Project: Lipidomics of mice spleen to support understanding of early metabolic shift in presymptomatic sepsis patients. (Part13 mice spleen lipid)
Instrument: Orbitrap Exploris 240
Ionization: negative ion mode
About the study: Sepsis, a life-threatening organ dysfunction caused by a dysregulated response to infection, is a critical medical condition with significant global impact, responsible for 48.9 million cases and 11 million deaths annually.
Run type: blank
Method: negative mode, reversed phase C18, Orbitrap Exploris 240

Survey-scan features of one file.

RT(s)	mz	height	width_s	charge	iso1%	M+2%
311	695.994	1.4e6	7	1	47	49
312	790.145	1.6e6	5	1	74	34
318	202.079	2.7e6	7	1	14	-
319	743.139	5.8e7	5	1	73	59
319	878.032	9.6e6	6	1	72	90
319	870.001	9.5e6	6	1	61	48
319	868.003	7.8e6	6	1	76	-
319	779.115	7.3e6	6	1	70	90
319	806.134	6.4e6	6	1	69	56
319	857.131	6.2e6	6	1	70	-
319	859.109	5.8e6	6	1	69	62
319	789.144	1.8e6	6	1	65	57
320	888.061	2.5e6	6	1	71	64
327	822.070	4.4e6	7	1	59	109
327	814.039	2.5e6	7	1	58	59
327	812.042	1.9e6	7	1	62	-
327	813.174	4.4e6	6	1	68	45
327	832.099	2.7e6	6	1	65	75
327	893.155	2.5e6	5	1	88	78
334	878.032	5.7e6	6	1	72	88
334	870.001	5.3e6	6	1	64	50
334	868.003	4.6e6	6	1	73	-
335	743.139	8.2e6	5	1	70	57
335	859.106	3.5e6	6	1	77	61
335	888.060	1.6e6	6	1	76	60
335	779.115	1.2e6	5	1	65	85
342	1028.049	1.4e6	6	1	87	109
342	893.155	1.5e6	9	1	87	74
347	840.009	1.6e6	6	1	58	43
347	838.011	1.4e6	7	1	67	-
352	893.155	3.8e6	6	1	89	75
352	1028.049	2.3e6	7	1	95	-
352	803.105	1.4e6	7	1	78	60
352	1009.124	1.4e6	7	1	91	69
353	1030.047	2.6e6	7	1	61	40
353	1020.018	2.2e6	6	1	64	57
353	1018.020	1.6e6	7	1	88	-
354	769.148	1.7e6	6	1	60	50
355	778.044	2.1e6	6	1	65	106
355	770.013	1.2e6	5	1	57	59
360	789.144	7.2e6	6	1	69	58
360	743.139	6.5e6	6	1	74	55
360	868.003	5.6e6	7	1	71	-
360	857.131	3.0e6	6	1	73	-
360	779.115	2.5e6	6	1	71	85
360	806.135	1.2e6	5	1	73	55
361	870.001	6.6e6	7	1	62	50
361	859.104	3.8e6	6	1	75	62
361	878.032	6.3e6	6	1	76	85
361	888.060	2.6e6	3	1	66	54
361	206.973	2.3e6	75	-	-	-
366	856.040	2.7e6	4	1	58	44
366	854.042	2.4e6	4	1	61	-
366	845.146	1.9e6	4	1	70	50
366	864.070	1.5e6	4	1	67	78
366	846.011	1.2e6	3	1	66	60
367	797.165	2.8e6	5	1	69	58
367	746.169	1.5e6	5	1	63	46
368	719.148	1.4e6	5	1	72	86
368	966.103	4.2e6	12	-	-	-
369	729.177	5.6e7	5	1	66	52
369	521.082	7.7e6	5	1	50	30
369	948.179	7.6e6	11	-	-	-
369	611.133	6.2e6	5	1	51	38
369	950.177	3.5e6	11	-	-	-
369	593.122	2.0e6	5	1	53	39
370	961.070	1.7e6	14	1	57	-
370	202.079	5.5e6	7	1	16	-
371	223.028	3.2e7	5	-	-	-
371	240.059	9.6e6	6	1	9	5
371	387.097	3.8e6	6	1	37	19
371	224.027	3.7e6	7	1	13	-
371	977.133	1.9e6	10	1	87	49
371	203.087	1.8e6	7	-	-	-
372	877.215	1.3e8	5	1	80	70
372	239.060	7.4e7	5	-	-	-
372	313.078	3.3e7	5	1	21	15
372	241.056	7.6e6	6	-	-	-
372	893.154	3.4e6	5	1	70	56
372	297.047	3.1e6	7	1	23	17
372	225.025	3.0e6	6	-	-	-
372	903.211	2.7e6	7	1	80	74
372	894.205	2.5e6	8	1	84	72
372	867.186	9.1e6	8	1	79	88
372	939.160	1.6e6	6	1	79	87
373	976.132	2.4e6	11	-	-	-
374	947.177	8.6e6	11	-	-	-
374	949.177	6.7e6	11	-	-	-
374	951.176	1.8e6	10	1	53	15
376	968.101	4.0e6	12	1	68	43
376	967.103	3.7e6	12	-	-	-
376	958.072	6.0e6	14	1	60	51
376	956.073	4.5e6	14	1	78	-
380	593.122	3.2e7	7	1	59	40
380	683.172	1.4e7	7	1	65	49
380	797.165	8.5e6	7	1	69	-
380	746.167	5.0e6	7	1	67	53
380	611.133	1.9e6	7	1	53	42
380	729.177	7.7e7	7	1	65	53
380	719.149	1.4e7	7	1	68	79
